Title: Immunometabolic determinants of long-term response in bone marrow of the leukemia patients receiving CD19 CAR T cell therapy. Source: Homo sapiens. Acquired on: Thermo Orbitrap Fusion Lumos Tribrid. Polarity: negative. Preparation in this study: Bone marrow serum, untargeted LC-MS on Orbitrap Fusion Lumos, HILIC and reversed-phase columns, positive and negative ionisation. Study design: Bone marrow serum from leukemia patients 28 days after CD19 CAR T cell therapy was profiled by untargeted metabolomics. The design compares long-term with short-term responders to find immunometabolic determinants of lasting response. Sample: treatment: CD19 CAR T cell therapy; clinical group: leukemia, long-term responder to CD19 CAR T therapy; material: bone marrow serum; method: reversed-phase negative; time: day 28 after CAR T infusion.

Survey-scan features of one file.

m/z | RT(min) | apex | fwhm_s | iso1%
165.042 | 3.83 | 2.9e5 | 7 | -
328.895 | 3.83 | 2.1e5 | 92 | -
170.833 | 3.83 | 1.8e5 | 124 | -
266.924 | 3.84 | 1.7e5 | 120 | -
365.136 | 3.87 | 1.8e5 | 5 | -
268.978 | 4.04 | 2.3e5 | 11 | -
183.028 | 4.04 | 1.8e5 | 11 | -
117.056 | 4.15 | 2.1e5 | 9 | -
429.072 | 4.17 | 4.6e5 | 6 | -
292.011 | 4.17 | 4.4e5 | 9 | -
121.044 | 4.17 | 3.0e5 | 86 | -
311.006 | 4.17 | 2.9e5 | 10 | -
475.077 | 4.17 | 2.5e5 | 6 | -
308.995 | 4.17 | 2.0e5 | 10 | -
438.087 | 4.18 | 1.1e6 | 6 | -
439.090 | 4.18 | 7.8e5 | 5 | 16
293.014 | 4.18 | 5.1e5 | 8 | -
437.084 | 4.18 | 4.3e5 | 5 | -
291.018 | 4.18 | 3.7e5 | 8 | 17
368.995 | 4.18 | 3.6e5 | 10 | 17
290.015 | 4.18 | 3.4e5 | 8 | -
367.992 | 4.18 | 3.2e5 | 9 | -
317.017 | 4.18 | 3.2e5 | 8 | -
272.004 | 4.18 | 3.1e5 | 9 | -
294.030 | 4.18 | 3.0e5 | 8 | -
316.015 | 4.18 | 2.9e5 | 8 | -
387.001 | 4.18 | 2.8e5 | 10 | 17
506.074 | 4.18 | 2.4e5 | 6 | -
385.998 | 4.18 | 2.3e5 | 11 | -
308.985 | 4.18 | 2.2e5 | 9 | -
392.081 | 4.18 | 2.1e5 | 5 | -
558.164 | 4.18 | 1.9e5 | 4 | -
595.154 | 4.18 | 1.8e5 | 4 | 56
352.136 | 4.18 | 1.7e5 | 5 | -
507.078 | 4.18 | 1.6e5 | 6 | 27
307.981 | 4.18 | 1.6e5 | 10 | -
233.063 | 4.19 | 5.6e5 | 7 | 9
232.059 | 4.19 | 5.0e5 | 7 | -
430.077 | 4.19 | 4.4e5 | 5 | 45
295.033 | 4.19 | 3.3e5 | 8 | 10
446.124 | 4.19 | 1.9e5 | 5 | -
273.008 | 4.20 | 3.6e5 | 9 | 10
310.001 | 4.20 | 2.3e5 | 10 | -
428.068 | 4.20 | 1.9e5 | 5 | -
476.080 | 4.20 | 1.7e5 | 6 | -
165.042 | 4.36 | 4.9e5 | 9 | 7
114.952 | 4.41 | 8.4e5 | 164 | -
144.942 | 4.54 | 3.0e5 | 258 | -
217.866 | 4.62 | 2.4e5 | 87 | -
171.941 | 4.63 | 2.5e5 | 95 | -
160.842 | 4.65 | 5.2e5 | 90 | -
205.840 | 4.65 | 4.9e5 | 85 | -
207.837 | 4.65 | 4.7e5 | 85 | -
215.869 | 4.65 | 3.8e5 | 87 | -
157.863 | 4.65 | 1.8e5 | 90 | -
125.873 | 4.66 | 2.0e5 | 89 | -
225.897 | 4.68 | 3.5e5 | 92 | -
116.947 | 4.76 | 2.3e5 | 221 | -
188.908 | 4.84 | 6.0e5 | 89 | -
197.808 | 4.84 | 4.8e5 | 56 | -
199.805 | 4.84 | 2.4e5 | 54 | -
278.874 | 4.91 | 4.1e5 | 88 | -
154.947 | 4.91 | 3.6e5 | 95 | -
204.981 | 4.97 | 2.4e5 | 13 | -
196.941 | 5.01 | 1.1e6 | 95 | -
114.952 | 5.01 | 9.1e5 | 69 | -
200.933 | 5.01 | 7.6e5 | 95 | -
248.919 | 5.01 | 7.4e5 | 91 | -
199.936 | 5.01 | 6.9e5 | 95 | -
142.947 | 5.01 | 5.5e5 | 95 | -
202.913 | 5.01 | 4.8e5 | 91 | -
195.811 | 5.01 | 3.8e5 | 54 | -
190.905 | 5.01 | 2.5e5 | 89 | -
328.895 | 5.01 | 2.5e5 | 91 | 12
220.924 | 5.01 | 1.9e5 | 91 | -
168.946 | 5.01 | 1.8e5 | 94 | -
160.913 | 5.01 | 1.7e5 | 90 | -
197.940 | 5.06 | 1.0e6 | 220 | -
169.945 | 5.06 | 1.6e5 | 94 | -
352.875 | 5.09 | 2.7e5 | 86 | -
315.864 | 5.10 | 3.8e5 | 91 | -
168.030 | 5.14 | 8.0e5 | 4 | 8
266.924 | 5.20 | 2.0e5 | 91 | -
769.787 | 5.22 | 1.8e5 | 2 | 72
281.089 | 5.23 | 1.6e5 | 3 | -
309.110 | 5.30 | 2.3e5 | 3 | 17
121.044 | 5.36 | 3.0e5 | 19 | -
334.912 | 5.39 | 2.8e5 | 90 | -
195.053 | 5.43 | 4.2e5 | 3 | -
117.056 | 5.43 | 3.4e5 | 4 | -
224.989 | 5.43 | 2.0e5 | 3 | -
398.168 | 5.48 | 7.6e5 | 2 | 16
194.046 | 5.49 | 4.1e5 | 2 | -
355.090 | 5.51 | 2.3e5 | 2 | -
170.833 | 5.51 | 2.1e5 | 90 | -
221.843 | 5.51 | 2.1e5 | 88 | -
164.927 | 5.51 | 1.6e5 | 92 | -
225.088 | 5.52 | 2.3e5 | 2 | -
627.239 | 5.54 | 1.1e6 | 2 | 28
162.839 | 5.54 | 5.0e5 | 90 | -
255.822 | 5.54 | 3.7e5 | 87 | -
257.819 | 5.54 | 3.7e5 | 86 | -
211.084 | 5.55 | 1.7e5 | 12 | -
218.103 | 5.56 | 6.1e5 | 2 | 9
382.101 | 5.57 | 3.9e5 | 3 | -
219.846 | 5.58 | 3.1e5 | 89 | -
310.116 | 5.58 | 1.8e5 | 2 | -
199.007 | 5.59 | 1.6e5 | 4 | -
274.003 | 5.60 | 9.0e5 | 5 | 10
513.195 | 5.65 | 1.1e6 | 2 | 22
756.281 | 5.71 | 7.5e5 | 3 | 32
185.043 | 5.72 | 1.1e6 | 3 | 6
257.101 | 5.72 | 4.8e5 | 2 | 10
298.989 | 5.72 | 4.7e5 | 3 | -
247.014 | 5.72 | 3.8e5 | 3 | -
261.978 | 5.72 | 3.7e5 | 3 | -
325.041 | 5.72 | 3.6e5 | 2 | -
175.014 | 5.72 | 2.6e5 | 3 | -
199.978 | 5.72 | 2.3e5 | 3 | -
216.981 | 5.72 | 2.3e5 | 6 | -
288.030 | 5.72 | 2.2e5 | 2 | -
241.921 | 5.72 | 2.0e5 | 3 | -
272.990 | 5.72 | 1.9e5 | 3 | -
300.031 | 5.72 | 1.8e5 | 3 | -
302.966 | 5.72 | 1.8e5 | 3 | -
233.025 | 5.72 | 1.6e5 | 3 | -
309.045 | 5.74 | 1.9e5 | 2 | -
343.128 | 5.75 | 2.3e5 | 3 | -
383.073 | 5.75 | 2.1e5 | 3 | -
303.072 | 5.75 | 1.9e5 | 3 | -
116.050 | 5.76 | 7.8e5 | 2 | -
104.706 | 5.76 | 3.6e5 | 3 | -
497.627 | 5.76 | 3.2e5 | 3 | -
1004.272 | 5.76 | 2.9e5 | 3 | 65
497.124 | 5.76 | 2.7e5 | 3 | -
986.308 | 5.76 | 2.4e5 | 3 | 32
512.623 | 5.76 | 2.2e5 | 3 | -
980.294 | 5.76 | 2.0e5 | 3 | -
149.028 | 5.76 | 1.7e5 | 3 | -
104.817 | 5.76 | 1.6e5 | 2 | -
603.678 | 5.76 | 8.7e5 | 2 | 69
261.041 | 5.76 | 8.6e5 | 3 | 11
492.650 | 5.76 | 7.5e5 | 3 | 58
655.227 | 5.76 | 6.7e5 | 2 | -
142.066 | 5.76 | 6.1e5 | 2 | -
145.051 | 5.76 | 6.0e5 | 4 | -
614.669 | 5.76 | 6.0e5 | 2 | 62
331.022 | 5.76 | 5.9e5 | 3 | 16
333.041 | 5.76 | 5.7e5 | 3 | 15
583.093 | 5.76 | 5.6e5 | 2 | 30
599.170 | 5.76 | 5.5e5 | 2 | 72
348.005 | 5.76 | 5.2e5 | 3 | -
710.180 | 5.76 | 5.2e5 | 2 | -
491.125 | 5.76 | 5.0e5 | 2 | 23
329.026 | 5.76 | 4.8e5 | 3 | 19
552.095 | 5.76 | 4.8e5 | 2 | 28
356.025 | 5.76 | 4.7e5 | 3 | -
355.025 | 5.76 | 4.6e5 | 3 | -
489.107 | 5.76 | 4.4e5 | 2 | -
497.142 | 5.76 | 4.3e5 | 2 | -
349.013 | 5.76 | 4.3e5 | 3 | 15
425.009 | 5.76 | 4.3e5 | 3 | 17
507.096 | 5.76 | 4.1e5 | 2 | -
506.089 | 5.76 | 4.1e5 | 2 | -
225.065 | 5.76 | 3.9e5 | 3 | -
231.087 | 5.76 | 3.8e5 | 14 | -
500.635 | 5.76 | 3.8e5 | 2 | 82
741.178 | 5.76 | 3.6e5 | 2 | 43
514.110 | 5.76 | 3.5e5 | 2 | -
121.044 | 5.76 | 3.4e5 | 28 | -
407.003 | 5.76 | 3.3e5 | 3 | 22
339.057 | 5.76 | 3.2e5 | 3 | 19
489.643 | 5.76 | 2.9e5 | 2 | -
469.100 | 5.76 | 2.8e5 | 2 | -
513.110 | 5.76 | 2.8e5 | 2 | -
487.112 | 5.76 | 2.6e5 | 2 | -
394.010 | 5.76 | 2.5e5 | 3 | -
505.077 | 5.76 | 2.2e5 | 2 | -
497.068 | 5.76 | 2.0e5 | 2 | -
523.141 | 5.76 | 2.0e5 | 2 | -
594.695 | 5.76 | 2.0e5 | 2 | -
150.056 | 5.76 | 1.9e5 | 3 | -
317.063 | 5.76 | 1.8e5 | 3 | -
204.080 | 5.76 | 1.8e5 | 2 | -
565.088 | 5.76 | 1.7e5 | 2 | -
311.016 | 5.76 | 1.6e5 | 3 | -
885.323 | 5.77 | 2.7e5 | 3 | -
152.117 | 5.78 | 6.6e5 | 4 | -
176.039 | 5.79 | 2.2e5 | 3 | -
471.162 | 5.81 | 5.3e5 | 2 | 44
248.919 | 5.82 | 5.8e5 | 50 | -
188.908 | 5.83 | 4.1e5 | 50 | -
202.913 | 5.83 | 3.7e5 | 50 | -
732.289 | 5.84 | 2.8e5 | 2 | 33
279.099 | 5.85 | 3.2e5 | 2 | -
331.061 | 5.85 | 2.4e5 | 2 | -
261.088 | 5.85 | 2.1e5 | 2 | -
324.073 | 5.85 | 1.8e5 | 3 | -
247.045 | 5.87 | 1.9e5 | 3 | -
109.029 | 5.90 | 3.3e5 | 5 | 7
